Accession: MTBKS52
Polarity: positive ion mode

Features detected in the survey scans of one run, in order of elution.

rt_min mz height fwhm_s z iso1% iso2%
14.54 680.497 4.1e1 6 - - -
14.54 241.891 3.4e1 13 - - -
14.54 271.604 2.5e1 4 - - -
14.54 314.275 2.5e1 5 - - -
14.54 599.418 1.6e1 4 - - -
14.54 561.421 4.8e1 9 - - -
14.54 1020.466 2.7e1 5 - - -
14.54 640.343 2.5e1 6 2 61 -
14.54 289.613 1.7e1 17 - - -
14.55 449.265 7.2e1 15 - - -
14.55 723.471 5.1e1 9 1 53 -
14.55 732.439 2.7e1 4 - - -
14.56 578.207 5.6e1 4 - - -
14.56 705.461 5.6e1 8 - - -
14.56 223.995 4.7e1 7 - - -
14.56 772.518 2.9e1 7 - - -
14.56 638.452 2.0e1 6 - - -
14.56 681.493 1.8e1 5 - - -
14.57 540.196 7.3e1 7 - - -
14.57 270.600 4.4e1 4 - - -
14.57 542.203 3.4e1 16 - - -
14.57 987.513 3.0e1 6 - - -
14.57 399.200 2.2e1 3 - - -
14.57 144.991 1.8e1 4 - - -
14.58 304.979 1.9e1 8 - - -
14.58 338.350 1.8e1 4 - - -
14.59 967.555 4.5e1 8 - - -
14.60 1019.469 3.0e1 8 - - -
14.60 511.730 2.5e1 5 - - -
14.60 271.598 2.3e1 7 - - -
14.60 1024.464 1.9e1 3 - - -
14.60 507.273 3.9e1 8 - - -
14.60 691.439 2.2e1 3 - - -
14.61 312.272 4.9e1 4 - - -
14.61 302.981 4.4e1 19 - - -
14.61 485.290 3.2e1 9 - - -
14.61 101.073 2.9e1 26 - - -
14.61 543.200 2.5e1 9 - - -
14.61 313.915 2.0e1 5 - - -
14.62 578.198 4.4e1 3 - - -
14.62 512.738 2.2e1 3 - - -
14.62 580.217 2.2e1 12 - - -
14.62 158.970 2.1e1 4 - - -
14.62 142.989 1.9e1 2 - - -
14.62 826.525 1.7e1 3 1 76 -
14.63 243.891 3.0e1 8 - - -
14.64 485.297 3.4e1 5 - - -
14.64 639.125 3.2e1 4 - - -
14.64 100.012 1.9e1 4 - - -
14.65 584.489 2.3e1 3 - - -
14.65 137.966 1.6e1 5 - - -
14.65 302.985 4.9e1 9 - - -
14.65 141.991 3.2e1 6 - - -
14.65 352.326 1.9e1 8 - - -
14.66 721.374 2.6e1 3 - - -
14.67 682.369 5.4e1 4 - - -
14.67 738.404 5.1e1 5 - - -
14.67 617.427 3.1e1 8 - - -
14.67 636.306 2.5e1 4 - - -
14.67 685.133 1.7e1 9 - - -
14.68 740.505 4.4e1 5 - - -
14.68 144.987 2.5e1 5 - - -
14.68 520.487 1.8e1 4 - - -
14.69 737.390 6.3e1 6 - - -
14.69 754.516 4.6e1 2 - - -
14.69 312.269 3.5e1 7 - - -
14.69 543.207 3.0e1 9 - - -
14.69 674.430 2.7e1 4 - - -
14.69 101.074 2.6e1 8 - - -
14.69 335.265 2.4e1 7 - - -
14.69 599.412 2.3e1 11 - - -
14.69 538.699 1.7e1 4 - - -
14.69 524.521 1.6e1 3 - - -
14.70 624.322 5.3e1 9 - - -
14.70 547.403 4.9e1 4 1 46 -
14.70 384.190 4.7e1 9 2 43 -
14.70 431.228 4.3e1 3 - - -
14.70 811.385 3.2e1 4 - - -
14.70 747.424 3.0e1 4 - - -
14.70 739.426 2.7e1 5 - - -
14.70 674.445 2.6e1 9 - - -
14.70 804.377 2.5e1 7 1 64 -
14.71 141.966 5.8e1 5 - - -
14.71 625.321 4.7e1 6 2 49 -
14.71 269.181 4.2e1 4 - - -
14.71 300.987 2.5e1 8 - - -
14.71 1247.649 1.6e1 6 - - -
14.71 467.280 6.1e1 4 - - -
14.71 616.431 2.1e1 4 - - -
14.71 755.529 2.1e1 9 - - -
14.71 633.416 2.1e1 3 - - -
14.72 186.986 3.9e1 10 - - -
14.72 599.431 2.4e1 4 - - -
14.72 641.135 1.8e1 5 - - -
14.72 580.584 1.8e1 5 - - -
14.72 604.582 1.8e1 4 - - -
14.73 241.887 3.6e1 5 - - -
14.74 314.284 5.1e1 11 - - -
14.74 967.571 2.9e1 3 - - -
14.74 291.618 2.6e1 8 - - -
14.74 165.992 2.4e1 8 - - -
14.74 158.965 2.2e1 7 - - -
14.75 543.195 2.5e1 5 - - -
14.76 304.983 2.2e1 5 - - -
14.76 812.400 1.9e1 2 - - -
14.76 592.587 1.6e1 5 - - -
14.76 743.438 3.9e1 5 - - -
14.76 508.495 2.2e1 5 - - -
14.76 532.483 2.0e1 2 - - -
14.77 538.204 3.4e1 11 - - -
14.77 494.476 2.7e1 10 - - -
14.77 158.969 2.7e1 9 - - -
14.77 284.916 2.3e1 5 - - -
14.77 480.456 1.8e1 3 - - -
14.77 715.206 1.8e1 3 - - -
14.77 765.394 1.6e1 6 - - -
14.78 182.972 6.5e1 26 - - -
14.78 245.884 2.4e1 10 - - -
14.78 506.263 2.2e1 11 - - -
14.79 449.271 5.1e1 10 - - -
14.79 485.297 4.6e1 7 - - -
14.79 302.981 4.4e1 6 - - -
14.79 431.229 3.0e1 4 - - -
14.79 312.264 2.2e1 5 - - -
14.79 468.289 2.1e1 3 - - -
14.79 506.477 2.0e1 13 - - -
14.81 448.256 5.5e1 6 - - -
14.81 384.184 2.6e1 2 - - -
14.81 290.618 2.3e1 2 - - -
14.81 137.967 2.3e1 6 - - -
14.81 647.407 1.8e1 6 - - -
14.81 492.452 1.6e1 6 - - -
14.82 243.890 3.5e1 4 - - -
14.82 271.099 3.3e1 7 - - -
14.82 536.524 2.3e1 8 - - -
14.82 520.499 1.9e1 6 - - -
14.82 576.558 1.8e1 8 - - -
14.82 873.522 4.2e1 3 - - -
14.82 165.995 2.6e1 6 - - -
14.82 354.345 2.2e1 5 - - -
14.82 967.562 2.1e1 5 - - -
14.82 620.613 1.9e1 4 - - -
14.83 290.611 2.3e1 4 - - -
14.83 454.235 2.0e1 3 - - -
14.83 341.932 1.6e1 4 - - -
14.84 505.257 6.3e1 4 - - -
14.84 542.207 2.5e1 7 - - -
14.84 138.981 2.2e1 6 - - -
14.84 534.514 2.1e1 12 - - -
14.84 578.566 1.8e1 4 - - -
14.84 634.632 1.7e1 8 - - -
14.85 546.507 2.0e1 7 - - -
14.85 527.432 1.7e1 6 - - -
14.85 548.520 1.6e1 5 - - -
14.85 466.440 1.6e1 6 - - -
14.86 186.980 4.6e1 7 - - -
14.86 596.619 1.8e1 4 - - -
14.87 518.473 1.8e1 7 - - -
14.87 313.912 3.0e1 4 - - -
14.87 580.588 2.0e1 5 - - -
14.87 338.344 1.7e1 5 - - -
14.87 618.604 1.6e1 7 - - -
14.87 183.972 1.6e1 5 - - -
14.88 141.985 7.0e1 5 - - -
14.88 314.282 5.2e1 11 - - -
14.88 543.204 3.2e1 13 - - -
14.88 616.418 2.6e1 13 - - -
14.88 566.567 2.0e1 6 - - -
14.88 433.243 1.6e1 5 - - -
14.89 600.427 5.7e1 7 1 50 -
14.89 141.000 5.7e1 26 - - -
14.89 165.990 3.0e1 3 - - -
14.89 146.982 2.0e1 7 - - -
14.89 286.906 1.9e1 4 - - -
14.89 590.573 1.9e1 4 - - -
14.90 599.419 3.6e1 11 - - -
14.90 540.207 2.7e1 13 - - -
14.90 522.512 2.5e1 8 - - -
14.90 101.014 1.7e1 5 - - -
14.91 617.435 2.7e1 6 - - -
14.91 580.225 2.5e1 3 - - -
14.91 601.426 2.5e1 7 - - -
14.91 550.536 1.7e1 3 - - -
14.91 633.425 1.6e1 5 - - -
14.92 158.965 2.9e1 5 - - -
14.92 300.906 1.9e1 2 - - -
14.92 615.412 1.8e1 6 - - -
14.92 537.513 1.6e1 3 - - -
14.92 103.958 1.6e1 7 - - -
14.93 186.981 6.6e1 4 - - -
14.93 241.892 5.4e1 4 - - -
14.93 284.919 3.3e1 7 - - -
14.93 137.970 2.1e1 7 - - -
14.93 302.985 4.4e1 6 - - -
14.93 540.549 2.5e1 6 - - -
14.93 544.217 2.0e1 8 - - -
14.93 592.580 2.0e1 8 - - -
14.93 117.968 1.7e1 3 - - -
14.93 291.621 1.6e1 4 - - -
14.94 507.278 6.1e1 6 - - -
14.94 578.570 2.7e1 10 - - -
14.94 538.536 2.3e1 3 - - -
14.95 243.889 6.9e1 24 - - -
14.95 449.269 3.3e1 17 - - -
14.95 620.631 2.0e1 4 - - -
14.95 354.937 1.8e1 4 - - -
14.96 142.997 2.8e1 3 - - -
14.96 536.523 2.5e1 9 - - -
14.96 163.994 1.9e1 5 - - -
14.96 636.648 1.7e1 4 - - -
14.96 577.554 1.6e1 5 - - -
14.97 505.258 5.1e1 12 - - -
14.97 829.513 2.6e1 5 - - -
14.97 526.535 2.1e1 5 - - -
14.98 541.212 6.6e1 12 1 37 -
14.98 141.988 6.0e1 4 - - -
14.98 510.511 2.5e1 9 - - -
14.98 564.543 2.2e1 3 - - -
14.98 594.595 2.2e1 6 - - -
14.98 466.275 2.1e1 7 - - -
14.98 354.342 5.0e1 7 - - -
14.98 336.178 3.3e1 4 - - -
14.98 608.613 3.0e1 6 - - -
14.98 520.492 2.5e1 6 - - -
14.99 263.242 6.8e1 4 - - -
14.99 614.414 4.6e1 4 - - -
14.99 522.507 3.4e1 12 - - -
14.99 508.490 3.1e1 14 - - -
14.99 580.214 3.1e1 9 - - -
14.99 538.541 2.8e1 7 - - -
14.99 156.997 2.7e1 7 - - -
14.99 448.260 2.0e1 3 - - -
15.00 338.182 6.3e1 3 - - -
15.00 615.414 4.4e1 4 - - -
15.00 271.092 2.6e1 5 - - -
15.00 281.256 2.5e1 3 - - -
15.01 435.097 3.0e1 3 - - -
15.01 830.513 2.8e1 4 - - -
15.01 543.216 2.2e1 6 - - -
15.01 506.482 2.1e1 7 - - -
15.01 494.812 1.9e1 5 - - -
15.01 338.348 1.8e1 4 - - -
15.01 498.510 1.6e1 7 - - -
15.02 600.428 2.4e1 5 - - -
15.02 499.328 2.1e1 5 - - -
15.02 537.528 1.7e1 4 - - -
15.03 533.423 5.4e1 2 - - -
15.03 736.478 4.7e1 5 - - -
15.03 606.605 2.5e1 2 - - -
15.03 183.966 2.1e1 10 - - -
15.04 101.073 4.8e1 17 - - -
15.04 302.983 3.5e1 3 - - -
15.04 520.496 2.9e1 3 - - -
15.04 539.209 6.3e1 15 - - -
15.04 186.987 6.1e1 6 - - -
15.04 453.792 3.1e1 6 - - -
15.04 554.546 2.3e1 4 - - -
15.04 508.276 2.1e1 6 - - -
15.05 241.887 5.9e1 7 - - -
15.05 284.914 3.7e1 8 - - -
15.05 508.502 3.5e1 3 - - -
15.05 632.626 2.0e1 4 - - -
15.06 551.434 3.0e1 4 - - -
15.06 158.963 2.6e1 6 - - -
15.06 824.545 2.4e1 6 - - -
15.06 830.533 1.8e1 5 - - -
15.07 100.961 2.2e1 13 - - -
15.07 466.434 1.9e1 8 - - -
15.08 713.488 5.1e1 8 - - -
15.08 576.556 2.8e1 12 - - -
15.08 156.994 2.6e1 17 - - -
15.08 433.245 2.0e1 5 - - -
15.08 466.445 1.8e1 8 - - -
15.08 385.702 1.7e1 4 - - -
15.09 117.965 3.6e1 16 - - -
15.09 385.207 3.1e1 7 - - -
15.09 146.985 2.3e1 3 - - -
15.09 125.973 1.7e1 8 - - -
15.09 730.510 3.8e1 5 - - -
15.09 496.250 2.6e1 4 - - -
15.09 300.980 2.5e1 5 - - -
15.09 538.197 2.5e1 9 - - -
15.09 354.932 1.9e1 5 - - -
15.09 628.580 1.8e1 6 - - -
15.09 523.509 1.6e1 11 - - -
15.10 158.968 3.8e1 5 - - -
15.10 142.990 3.7e1 9 - - -
15.10 975.575 3.3e1 7 - - -
15.10 592.580 3.0e1 4 - - -
15.10 970.616 3.0e1 3 - - -
15.10 265.258 2.2e1 3 - - -
15.10 543.206 2.2e1 3 - - -
15.10 606.600 2.2e1 3 - - -
15.10 532.477 1.6e1 5 - - -
15.11 733.463 3.5e1 7 - - -
15.11 494.474 2.9e1 6 - - -
15.11 580.231 2.2e1 4 - - -
15.11 302.901 1.7e1 6 - - -
15.12 186.980 7.1e1 8 - - -
15.12 114.018 3.4e1 18 - - -
15.12 480.468 2.1e1 3 - - -
15.12 487.368 1.8e1 3 - - -
15.13 142.994 4.3e1 15 - - -
15.13 101.011 4.2e1 32 - - -
15.13 540.552 3.2e1 6 - - -
15.13 239.241 3.2e1 4 - - -
15.13 183.970 2.6e1 8 - - -
15.14 115.969 7.1e1 32 - - -
15.14 144.985 6.9e1 12 - - -
15.14 165.996 5.1e1 5 - - -
15.14 554.572 2.8e1 8 - - -
15.14 331.288 2.7e1 4 - - -
15.14 178.996 2.3e1 17 - - -
15.14 715.203 2.2e1 4 - - -
15.14 185.992 1.8e1 4 - - -
15.14 111.978 1.7e1 6 - - -
15.14 511.497 1.7e1 6 - - -
15.15 539.201 5.0e1 9 - - -
15.15 158.971 3.7e1 5 - - -
15.15 536.531 2.8e1 4 - - -
15.15 453.797 2.6e1 7 - - -
15.15 508.273 1.9e1 6 - - -
15.15 660.651 1.7e1 4 - - -
15.15 165.993 5.3e1 39 - - -
15.15 314.279 4.5e1 4 - - -
15.15 482.476 2.3e1 7 - - -
15.15 498.502 2.2e1 6 - - -
15.15 646.633 2.0e1 5 - - -
15.16 100.014 6.1e1 49 - - -
15.16 138.979 4.6e1 6 - - -
15.16 496.491 3.2e1 10 - - -
15.16 604.584 2.9e1 14 - - -
15.16 976.590 1.8e1 4 - - -
15.17 300.915 3.4e1 12 - - -
15.17 510.501 2.7e1 7 - - -
15.17 560.525 2.6e1 6 - - -
15.17 551.535 2.1e1 5 - - -
15.18 313.911 4.7e1 29 - - -
15.18 678.481 3.5e1 4 - - -
15.18 245.886 3.3e1 21 - - -
15.18 522.515 3.1e1 6 - - -
15.18 574.541 2.4e1 10 - - -
15.18 600.420 2.4e1 7 - - -
15.18 497.305 2.2e1 6 - - -
15.18 525.520 1.9e1 6 - - -
15.18 327.931 1.5e1 6 - - -
15.19 163.993 3.7e1 12 - - -
15.19 140.961 2.6e1 3 - - -
15.19 605.583 2.0e1 4 - - -
15.20 534.506 3.5e1 4 - - -
15.20 484.484 1.8e1 5 - - -
15.20 128.957 1.6e1 15 - - -
15.20 241.891 5.5e1 27 - - -
15.20 137.970 3.1e1 10 - - -
15.20 543.213 2.5e1 9 - - -
15.20 618.608 2.5e1 5 - - -
15.20 470.474 2.4e1 14 - - -
15.20 546.508 2.3e1 8 - - -
15.20 381.212 1.9e1 4 - - -
15.20 547.515 1.9e1 5 - - -
15.20 112.969 1.7e1 7 - - -
15.21 506.471 2.7e1 7 - - -
15.21 314.277 2.2e1 4 - - -
15.21 662.652 2.1e1 7 - - -
15.21 544.486 1.9e1 10 - - -
15.21 537.191 1.8e1 4 - - -
15.21 113.520 1.7e1 11 - - -
15.21 831.536 1.7e1 3 - - -
15.21 125.973 1.6e1 6 - - -
15.22 158.966 3.6e1 5 - - -
15.22 566.574 3.4e1 7 - - -
15.22 608.612 3.0e1 4 - - -
15.23 507.277 7.0e1 16 - - -
15.23 825.567 5.0e1 7 - - -
15.23 524.518 3.7e1 9 - - -
15.23 534.513 3.4e1 5 - - -
15.23 433.233 1.6e1 6 - - -
15.24 467.285 2.9e1 4 - - -
15.24 224.993 2.2e1 8 - - -
15.24 549.530 1.7e1 7 - - -
15.25 588.555 3.7e1 10 - - -
15.25 314.283 2.1e1 9 - - -
15.25 518.478 2.0e1 6 - - -
15.25 508.487 4.7e1 4 - - -
15.25 520.493 3.4e1 12 - - -
15.25 505.258 2.8e1 5 - - -
15.25 167.987 1.9e1 3 - - -
15.26 564.556 3.9e1 16 - - -
15.26 534.507 3.8e1 13 - - -
15.26 574.530 2.7e1 4 - - -
15.26 525.534 2.2e1 7 - - -
15.26 506.476 2.2e1 14 - - -
15.27 526.541 3.5e1 12 - - -
15.27 447.250 3.0e1 6 - - -
15.27 100.959 2.7e1 14 - - -
15.27 715.202 2.7e1 12 - - -
15.27 512.520 2.4e1 3 - - -
15.27 482.474 2.2e1 5 - - -
15.27 547.507 1.7e1 4 - - -
15.28 243.892 6.3e1 13 - - -
